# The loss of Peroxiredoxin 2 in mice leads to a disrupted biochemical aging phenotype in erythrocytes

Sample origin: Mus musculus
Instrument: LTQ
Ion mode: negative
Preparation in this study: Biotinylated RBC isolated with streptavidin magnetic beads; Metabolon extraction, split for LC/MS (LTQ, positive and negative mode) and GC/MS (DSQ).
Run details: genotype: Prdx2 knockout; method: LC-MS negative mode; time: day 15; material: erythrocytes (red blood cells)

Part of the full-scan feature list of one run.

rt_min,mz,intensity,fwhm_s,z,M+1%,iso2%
2.15,208.1,1.7e6,2,1,13,2
2.15,417.0,2.0e5,2,1,31,6
2.15,416.4,9.1e4,2,-,-,-
2.15,625.6,5.0e4,4,1,31,11
2.15,253.9,3.9e4,2,-,-,-
2.15,255.1,1.8e4,2,-,-,-
2.15,624.5,1.6e4,2,-,-,-
2.23,359.1,1.7e4,2,1,24,4
2.66,122.9,1.3e5,224,-,-,-
2.88,213.1,3.3e4,3,1,14,-
2.88,274.9,2.0e4,2,1,5,-
2.89,259.0,2.5e4,3,-,-,-
2.90,198.1,2.7e6,2,1,12,28
2.90,396.8,1.3e5,2,1,29,-
2.90,259.7,1.1e5,2,1,22,28
2.90,398.8,9.7e4,2,1,21,17
2.90,243.8,3.3e4,2,1,24,-
2.90,245.8,1.8e4,2,1,10,3
3.10,226.1,1.6e4,2,-,-,-
3.13,242.1,4.3e5,2,1,13,-
3.13,244.0,3.9e5,2,1,10,1
3.13,486.7,3.3e4,2,1,30,-
3.13,303.5,2.2e4,2,-,-,-
3.13,484.6,1.9e4,2,-,-,-
3.13,488.7,1.7e4,2,1,21,-
3.13,305.7,1.7e4,2,1,15,-
3.16,462.2,1.4e4,2,1,27,11
3.47,106.5,1.7e4,5,-,-,-
3.67,143.2,2.3e4,4,-,-,-
3.78,106.5,1.9e4,5,-,-,-
3.96,150.1,1.4e4,3,-,-,-
4.04,106.5,3.0e4,17,-,-,-
4.06,158.3,3.4e6,2,1,9,1
4.06,204.1,2.3e4,2,1,18,11
4.07,219.8,2.0e4,2,-,-,-
4.10,604.1,3.3e4,4,1,29,-
4.11,143.2,5.4e4,2,1,18,-
4.13,301.8,1.4e4,4,-,-,-
4.39,228.9,2.1e4,19,1,18,-
4.39,512.2,2.1e4,2,1,28,9
